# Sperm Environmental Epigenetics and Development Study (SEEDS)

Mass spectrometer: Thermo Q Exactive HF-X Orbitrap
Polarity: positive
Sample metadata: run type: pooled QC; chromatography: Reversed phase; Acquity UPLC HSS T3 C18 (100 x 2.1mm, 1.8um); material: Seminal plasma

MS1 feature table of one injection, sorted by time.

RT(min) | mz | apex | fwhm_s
2.03 | 158.0812 | 1.0e6 | 8
2.03 | 188.1156 | 8.6e5 | 6
2.06 | 350.8405 | 1.6e7 | 7
2.06 | 150.9689 | 1.0e7 | 10
2.06 | 204.9794 | 9.7e6 | 6
2.06 | 136.9532 | 9.6e6 | 10
2.06 | 189.0071 | 8.9e6 | 6
2.06 | 84.9597 | 8.7e6 | 10
2.06 | 163.9766 | 7.0e6 | 10
2.06 | 229.1239 | 6.6e6 | 7
2.06 | 87.0441 | 6.0e6 | 6
2.06 | 259.0923 | 5.8e6 | 7
2.06 | 105.0547 | 4.7e6 | 6
2.06 | 149.0186 | 3.3e6 | 4
2.06 | 207.0176 | 2.4e6 | 6
2.06 | 525.7579 | 2.2e6 | 7
2.06 | 281.0743 | 1.9e6 | 7
2.06 | 314.1232 | 1.6e6 | 9
2.06 | 221.9821 | 1.4e6 | 6
2.06 | 174.1238 | 1.0e6 | 7
2.06 | 161.0445 | 9.2e5 | 49
2.06 | 179.0228 | 8.6e5 | 21
2.06 | 532.2730 | 8.3e5 | 9
2.08 | 266.6397 | 1.5e7 | 7
2.08 | 127.0366 | 6.3e6 | 6
2.08 | 98.9842 | 4.2e6 | 44
2.08 | 257.6345 | 3.3e6 | 7
2.08 | 140.0683 | 3.1e6 | 14
2.08 | 86.0601 | 2.6e6 | 7
2.08 | 329.1454 | 1.7e6 | 6
2.08 | 108.0422 | 1.1e6 | 6
2.08 | 124.0373 | 8.5e5 | 30
2.11 | 85.0285 | 5.5e6 | 13
2.11 | 91.0390 | 5.3e6 | 20
2.11 | 415.9430 | 1.9e6 | 8
2.11 | 129.0184 | 1.7e6 | 42
2.11 | 123.9455 | 1.2e6 | 38
2.11 | 115.0391 | 1.1e6 | 40
2.11 | 186.1490 | 9.2e5 | 11
2.11 | 97.0077 | 8.8e5 | 34
2.11 | 161.9729 | 8.6e5 | 56
2.13 | 102.9703 | 1.8e7 | 52
2.13 | 118.1227 | 1.4e7 | 15
2.13 | 120.9809 | 1.3e7 | 12
2.13 | 132.9584 | 1.1e7 | 9
2.13 | 118.9427 | 8.1e6 | 28
2.13 | 149.9612 | 7.6e6 | 45
2.13 | 238.0934 | 6.7e6 | 5
2.13 | 372.9443 | 5.0e6 | 8
2.13 | 90.9478 | 4.5e6 | 43
2.13 | 373.1950 | 3.7e6 | 8
2.13 | 148.9759 | 2.9e6 | 65
2.13 | 144.9976 | 2.9e6 | 45
2.13 | 415.6923 | 2.4e6 | 8
2.13 | 74.0601 | 2.4e6 | 87
2.13 | 177.9562 | 2.0e6 | 37
2.13 | 108.9584 | 1.7e6 | 35
2.13 | 130.9654 | 1.6e6 | 84
2.13 | 135.9455 | 1.3e6 | 24
2.13 | 130.9819 | 9.9e5 | 19
2.13 | 227.9383 | 9.9e5 | 40
2.13 | 125.9612 | 9.6e5 | 37
2.13 | 138.9537 | 9.6e5 | 32
2.13 | 496.9236 | 8.6e5 | 8
2.13 | 190.9638 | 8.6e5 | 40
2.16 | 193.0682 | 1.6e7 | 6
2.16 | 294.1546 | 4.4e6 | 11
2.16 | 240.1206 | 3.5e6 | 8
2.16 | 167.9717 | 2.6e6 | 42
2.16 | 172.9925 | 2.3e6 | 37
2.16 | 316.4979 | 1.6e6 | 6
2.16 | 138.0551 | 1.3e6 | 9
2.16 | 174.9915 | 9.2e5 | 33
2.16 | 90.9767 | 8.7e5 | 77
2.16 | 124.0392 | 8.6e5 | 97
2.16 | 153.9560 | 8.4e5 | 24
2.18 | 127.0391 | 3.1e6 | 60
2.18 | 159.0653 | 2.4e6 | 8
2.18 | 144.1020 | 1.7e6 | 11
2.18 | 185.0422 | 1.6e6 | 9
2.18 | 219.1358 | 1.0e6 | 6
2.18 | 146.9376 | 8.5e5 | 35
2.21 | 129.0660 | 2.7e6 | 7
2.21 | 143.0340 | 2.0e6 | 6
2.21 | 164.9482 | 1.9e6 | 34
2.21 | 157.0473 | 1.5e6 | 6
2.21 | 360.2003 | 1.3e6 | 8
2.21 | 89.0598 | 1.1e6 | 29
2.21 | 105.0034 | 8.3e5 | 45
2.23 | 394.7023 | 1.3e7 | 7
2.23 | 73.0648 | 1.3e7 | 64
2.23 | 394.9530 | 1.1e7 | 7
2.23 | 661.3156 | 7.4e6 | 6
2.23 | 350.1346 | 6.0e6 | 6
2.23 | 233.7589 | 5.4e6 | 6
2.23 | 342.1521 | 4.0e6 | 6
2.23 | 358.1207 | 3.3e6 | 6
2.23 | 357.6168 | 3.0e6 | 6
2.23 | 525.9345 | 2.6e6 | 6
2.23 | 82.7887 | 2.3e6 | 6
2.23 | 322.1559 | 1.6e6 | 6
2.23 | 395.4544 | 1.5e6 | 7
2.23 | 82.7895 | 1.3e6 | 6
2.23 | 390.1983 | 1.3e6 | 6
2.23 | 239.0830 | 1.1e6 | 6
2.23 | 343.1402 | 9.7e5 | 6
2.23 | 346.1720 | 8.8e5 | 11
2.28 | 223.0637 | 1.9e7 | 6
2.28 | 189.0072 | 6.8e6 | 6
2.28 | 204.9794 | 5.1e6 | 6
2.28 | 127.0368 | 3.5e6 | 6
2.28 | 207.0177 | 3.1e6 | 6
2.28 | 101.0962 | 2.7e6 | 61
2.28 | 149.0187 | 1.6e6 | 6
2.28 | 176.9846 | 1.4e6 | 148
2.31 | 545.7317 | 1.8e7 | 5
2.31 | 132.9584 | 1.1e7 | 8
2.31 | 387.1510 | 4.5e6 | 8
2.31 | 201.0871 | 2.7e6 | 6
2.31 | 376.8053 | 2.3e6 | 9
2.31 | 409.1331 | 1.3e6 | 6
2.33 | 118.1227 | 1.8e7 | 16
2.33 | 239.1027 | 1.2e7 | 5
2.33 | 276.1442 | 9.7e6 | 6
2.33 | 136.0759 | 4.9e6 | 6
2.33 | 444.2122 | 1.2e6 | 8
2.33 | 213.0527 | 1.2e6 | 6
2.33 | 444.4629 | 1.1e6 | 6
2.33 | 127.0504 | 9.4e5 | 8
2.36 | 256.7576 | 4.3e6 | 7
2.36 | 376.6503 | 2.8e6 | 9
2.36 | 730.3124 | 1.6e6 | 7
2.36 | 384.6328 | 1.1e6 | 9
2.41 | 230.1136 | 8.0e6 | 6
2.41 | 265.1183 | 1.3e6 | 7
2.43 | 515.9067 | 2.6e7 | 4
2.43 | 418.1933 | 1.9e7 | 6
2.43 | 386.6773 | 8.2e6 | 6
2.43 | 276.7731 | 7.5e6 | 4
2.43 | 406.6735 | 6.5e6 | 4
2.43 | 309.9466 | 5.2e6 | 4
2.43 | 376.1749 | 4.7e6 | 4
2.43 | 261.4295 | 3.5e6 | 9
2.43 | 383.6582 | 2.9e6 | 7
2.43 | 744.3281 | 2.7e6 | 6
2.43 | 228.5738 | 2.5e6 | 6
2.43 | 391.6406 | 1.1e6 | 7
2.46 | 366.6798 | 2.7e7 | 6
2.46 | 479.2275 | 1.5e7 | 4
2.46 | 381.1567 | 9.9e6 | 6
2.46 | 392.1478 | 3.1e6 | 6
2.46 | 400.1301 | 2.4e6 | 4
2.46 | 234.1337 | 1.2e6 | 18
2.46 | 399.6269 | 1.0e6 | 7
2.48 | 134.1177 | 1.0e7 | 80
2.48 | 338.1690 | 2.4e6 | 6
2.48 | 178.9638 | 1.3e6 | 96
2.48 | 503.2100 | 9.6e5 | 4
2.50 | 150.9690 | 1.5e7 | 25
2.50 | 132.9584 | 1.4e7 | 12
2.50 | 163.9767 | 1.2e7 | 27
2.50 | 364.1563 | 5.6e6 | 4
2.50 | 140.0683 | 3.7e6 | 14
2.50 | 111.0234 | 1.6e6 | 81
2.50 | 121.0077 | 8.1e5 | 143
2.53 | 86.0600 | 1.7e7 | 6
2.53 | 191.9721 | 1.6e6 | 87
2.55 | 264.1441 | 2.0e6 | 10
2.58 | 260.1492 | 5.5e6 | 8
2.58 | 252.1085 | 4.0e6 | 6
2.58 | 338.1690 | 2.6e6 | 4
2.60 | 175.0479 | 1.6e7 | 8
2.60 | 153.0660 | 1.3e7 | 5
2.60 | 269.1131 | 6.6e6 | 5
2.60 | 154.0500 | 3.9e6 | 5
2.60 | 187.1078 | 3.3e6 | 4
2.60 | 475.2179 | 1.4e6 | 9
2.62 | 322.1558 | 2.1e7 | 5
2.62 | 444.7087 | 9.4e6 | 4
2.62 | 120.9809 | 9.0e6 | 15
2.62 | 294.1546 | 8.4e6 | 11
2.62 | 661.3156 | 6.8e6 | 4
2.62 | 276.1441 | 5.9e6 | 11
2.62 | 444.9593 | 4.6e6 | 4
2.62 | 173.0786 | 2.4e6 | 8
2.62 | 143.0340 | 2.0e6 | 90
2.62 | 212.1030 | 1.4e6 | 4
2.64 | 132.1020 | 2.6e7 | 7
2.64 | 308.6378 | 7.1e6 | 5
2.64 | 366.1513 | 1.6e6 | 5
2.64 | 198.1125 | 1.2e6 | 7
2.71 | 295.7801 | 1.4e7 | 4
2.71 | 365.6593 | 4.0e6 | 5
2.71 | 386.6771 | 3.5e6 | 7
2.71 | 276.7730 | 2.4e6 | 7
2.71 | 129.0547 | 1.8e6 | 7
2.74 | 366.6797 | 4.3e6 | 8
2.74 | 461.5761 | 4.1e6 | 4
2.74 | 327.1662 | 2.1e6 | 4
2.74 | 445.4598 | 1.8e6 | 7
2.74 | 249.0539 | 1.3e6 | 5
2.74 | 106.0494 | 1.2e6 | 19
2.76 | 361.1715 | 1.6e7 | 4
2.76 | 132.9584 | 1.5e7 | 15
2.76 | 116.9860 | 1.4e7 | 24
2.76 | 346.4336 | 1.1e7 | 4
2.76 | 206.0424 | 1.1e7 | 6
2.76 | 166.0499 | 9.2e6 | 6
2.76 | 153.0538 | 3.5e6 | 7
2.76 | 148.0394 | 2.4e6 | 6
2.76 | 182.0813 | 2.1e6 | 14
2.76 | 115.0390 | 9.3e5 | 8
2.78 | 163.9767 | 1.4e7 | 21
2.78 | 153.0601 | 5.0e6 | 4
2.78 | 790.3585 | 3.8e6 | 7
2.78 | 406.6734 | 3.1e6 | 7
2.78 | 414.6559 | 3.0e6 | 7
2.78 | 264.1441 | 2.3e6 | 8
2.78 | 246.1336 | 1.4e6 | 10
2.78 | 422.6418 | 1.2e6 | 7
2.81 | 359.9181 | 5.1e6 | 6
2.81 | 187.0082 | 1.5e6 | 144
2.83 | 406.9592 | 2.2e7 | 6
2.83 | 407.2099 | 2.0e7 | 6
2.83 | 100.1121 | 2.6e6 | 6
2.83 | 122.9740 | 1.7e6 | 77
2.83 | 147.0766 | 1.4e6 | 9
2.86 | 238.1474 | 2.5e7 | 4
2.86 | 310.1397 | 8.9e6 | 6
2.86 | 260.1492 | 5.6e6 | 6
2.86 | 159.0133 | 4.6e6 | 83
2.88 | 144.0657 | 5.9e6 | 6
2.88 | 115.0391 | 2.0e6 | 9
2.88 | 87.0442 | 1.7e6 | 7
2.88 | 102.1278 | 1.1e6 | 49
2.90 | 295.7802 | 1.1e7 | 9
2.90 | 435.1844 | 7.5e6 | 4
2.90 | 443.1669 | 5.1e6 | 9
2.90 | 847.3805 | 4.4e6 | 9
2.90 | 301.1043 | 3.5e6 | 9
2.90 | 99.0441 | 2.8e6 | 7
2.90 | 451.1529 | 2.6e6 | 9
2.90 | 139.0367 | 2.3e6 | 4
2.90 | 106.0500 | 1.1e6 | 89
2.90 | 661.3161 | 1.0e6 | 6
2.93 | 104.1071 | 2.3e7 | 17
2.93 | 102.9704 | 1.2e7 | 10
2.93 | 181.9873 | 3.1e6 | 77
2.93 | 148.0606 | 1.1e6 | 6
2.95 | 128.0456 | 4.8e6 | 6
2.98 | 279.0951 | 5.6e6 | 6
2.98 | 549.9371 | 9.4e5 | 6
3.00 | 378.1752 | 7.3e6 | 6
3.00 | 295.7802 | 6.7e6 | 4
3.00 | 435.1844 | 5.6e6 | 4
3.00 | 296.1528 | 4.6e6 | 6
3.00 | 300.7684 | 1.6e6 | 9
3.00 | 629.9767 | 1.5e6 | 7
3.00 | 473.2354 | 1.5e6 | 4
3.00 | 119.0191 | 9.3e5 | 64
3.03 | 187.0579 | 4.0e6 | 6
3.05 | 309.0976 | 3.4e6 | 6
3.05 | 101.0598 | 1.2e6 | 9
3.07 | 102.9702 | 9.3e6 | 6
3.07 | 137.0460 | 3.0e6 | 7
3.07 | 142.0865 | 1.5e6 | 6
3.10 | 104.1071 | 1.9e7 | 4
3.10 | 367.8565 | 8.3e6 | 7
3.10 | 276.1442 | 1.1e6 | 7
3.12 | 472.4836 | 5.8e6 | 6
3.12 | 472.7332 | 5.4e6 | 6
3.12 | 378.1881 | 4.8e6 | 7
3.12 | 378.3888 | 3.8e6 | 9
3.12 | 378.5895 | 2.1e6 | 7
3.12 | 161.0187 | 1.3e6 | 6
3.12 | 166.0477 | 9.6e5 | 6
3.15 | 163.9767 | 1.5e7 | 19
3.15 | 473.2311 | 1.1e6 | 7
3.17 | 132.9584 | 1.5e7 | 13
3.17 | 497.9961 | 8.4e6 | 4
3.17 | 191.0736 | 8.1e6 | 4
3.17 | 398.5981 | 3.4e6 | 4
3.17 | 250.0761 | 2.0e6 | 4
3.17 | 149.0266 | 1.6e6 | 4
3.17 | 331.1794 | 1.3e6 | 6
3.17 | 175.9886 | 1.0e6 | 55
3.22 | 217.0504 | 3.7e6 | 4
3.22 | 177.0579 | 1.0e6 | 6
3.22 | 211.1442 | 9.8e5 | 4
3.25 | 104.1071 | 2.1e7 | 12
3.25 | 121.0843 | 2.6e6 | 6
3.27 | 437.7146 | 2.4e7 | 6
3.27 | 437.9653 | 2.1e7 | 6
3.27 | 132.9584 | 1.5e7 | 15
3.27 | 150.9690 | 1.3e7 | 11
3.27 | 583.2841 | 5.7e6 | 6
3.27 | 104.9635 | 4.7e6 | 78
3.27 | 140.0683 | 4.5e6 | 15
3.27 | 438.4667 | 3.8e6 | 6
3.27 | 511.9068 | 3.5e6 | 6
3.27 | 161.0122 | 2.1e6 | 77
3.27 | 83.0216 | 1.9e6 | 38
3.27 | 310.1761 | 1.2e6 | 13
3.30 | 116.9860 | 2.2e7 | 33
3.30 | 164.9846 | 2.0e7 | 39
3.30 | 134.9966 | 1.3e7 | 53
3.30 | 149.0123 | 9.2e6 | 28
3.30 | 406.7077 | 5.6e6 | 4
3.30 | 406.9584 | 4.8e6 | 4
3.34 | 262.1648 | 8.7e6 | 5
3.34 | 310.1397 | 1.7e6 | 5
3.36 | 93.0700 | 1.6e7 | 6
3.36 | 94.0414 | 1.5e7 | 5
3.36 | 77.0386 | 1.4e7 | 3
3.36 | 135.0805 | 1.3e7 | 3
3.36 | 119.0731 | 1.3e7 | 5
3.36 | 121.0649 | 1.3e7 | 5
3.36 | 122.0875 | 1.3e7 | 5
3.36 | 79.0543 | 1.1e7 | 8
3.36 | 105.0700 | 1.0e7 | 3
3.36 | 118.0652 | 9.0e6 | 3
3.36 | 150.0631 | 6.4e6 | 3
3.36 | 148.0758 | 4.1e6 | 5
3.36 | 163.0756 | 3.1e6 | 3
3.36 | 80.0495 | 1.1e6 | 7
3.36 | 100.9325 | 8.6e5 | 8
3.38 | 210.0501 | 1.7e7 | 5
3.38 | 109.0649 | 1.1e7 | 5
3.38 | 102.0465 | 8.5e6 | 5
3.38 | 250.0386 | 4.4e6 | 5
3.38 | 104.0620 | 2.7e6 | 5
3.38 | 266.0109 | 2.2e6 | 5
3.38 | 165.0785 | 2.1e6 | 5
3.38 | 165.5505 | 2.0e6 | 5
3.38 | 244.0792 | 1.1e6 | 12
3.38 | 141.0526 | 8.6e5 | 6
3.40 | 527.2391 | 2.1e6 | 7
3.42 | 139.0367 | 8.7e5 | 7
3.44 | 120.9809 | 5.5e6 | 38
3.44 | 140.0683 | 4.6e6 | 13
3.44 | 161.0122 | 2.1e6 | 13
3.44 | 83.0216 | 2.0e6 | 11
3.47 | 104.1071 | 2.2e7 | 27
3.47 | 122.9740 | 1.4e6 | 42
3.47 | 124.0383 | 8.7e5 | 54
3.47 | 173.0786 | 8.0e5 | 12
3.50 | 223.0637 | 1.3e7 | 39
3.50 | 512.2370 | 3.0e6 | 11
3.50 | 212.0918 | 2.4e6 | 5
3.50 | 141.1023 | 1.7e6 | 6
3.50 | 149.0027 | 1.6e6 | 208
3.50 | 175.9885 | 1.1e6 | 120
3.50 | 187.1078 | 8.9e5 | 9
3.50 | 185.0422 | 8.6e5 | 10
3.50 | 113.1074 | 8.2e5 | 6
3.52 | 132.9584 | 1.6e7 | 23
3.52 | 163.9767 | 1.6e7 | 29
3.52 | 324.1532 | 8.3e5 | 10
3.54 | 118.1227 | 1.7e7 | 28
3.54 | 153.1275 | 3.7e6 | 346
3.54 | 155.0816 | 2.8e6 | 7
3.54 | 282.8153 | 1.8e6 | 14
3.54 | 120.0657 | 1.3e6 | 82
3.54 | 115.0391 | 1.2e6 | 13
3.54 | 129.0547 | 8.9e5 | 16
3.57 | 564.9121 | 6.0e6 | 4
3.57 | 423.9356 | 3.9e6 | 4
3.57 | 424.1864 | 2.8e6 | 4
3.57 | 423.7194 | 1.1e6 | 6
3.59 | 187.1442 | 6.1e6 | 4
3.59 | 582.9514 | 3.0e6 | 4
3.59 | 215.1391 | 1.9e6 | 15
3.59 | 245.0955 | 8.2e5 | 12
3.62 | 351.6981 | 1.5e7 | 4
3.62 | 432.7216 | 1.4e7 | 6
3.62 | 504.2464 | 1.2e7 | 6
3.62 | 862.9328 | 9.3e6 | 4
3.62 | 441.4563 | 3.5e6 | 6
3.62 | 441.7070 | 3.0e6 | 6
3.62 | 445.4491 | 2.9e6 | 6
3.62 | 445.6997 | 1.7e6 | 6
3.62 | 588.2728 | 1.4e6 | 6
3.64 | 85.0284 | 1.4e7 | 4
3.64 | 377.1798 | 4.4e6 | 6
3.64 | 502.5711 | 3.9e6 | 6
3.64 | 122.0966 | 1.8e6 | 23
3.66 | 102.9703 | 8.5e6 | 14
3.69 | 164.9846 | 2.2e7 | 23
3.69 | 122.0578 | 1.8e7 | 5
3.69 | 134.9965 | 1.3e7 | 18
3.69 | 149.0123 | 1.3e7 | 18
3.69 | 173.0289 | 1.1e7 | 28
3.69 | 569.9185 | 4.8e6 | 7
3.69 | 427.4399 | 2.9e6 | 6
3.69 | 427.6904 | 2.4e6 | 6
3.69 | 161.0122 | 2.2e6 | 36
3.71 | 155.0316 | 4.0e6 | 4
3.71 | 127.0503 | 1.7e6 | 6
3.74 | 482.9677 | 1.9e7 | 4
3.74 | 483.2183 | 1.6e7 | 4
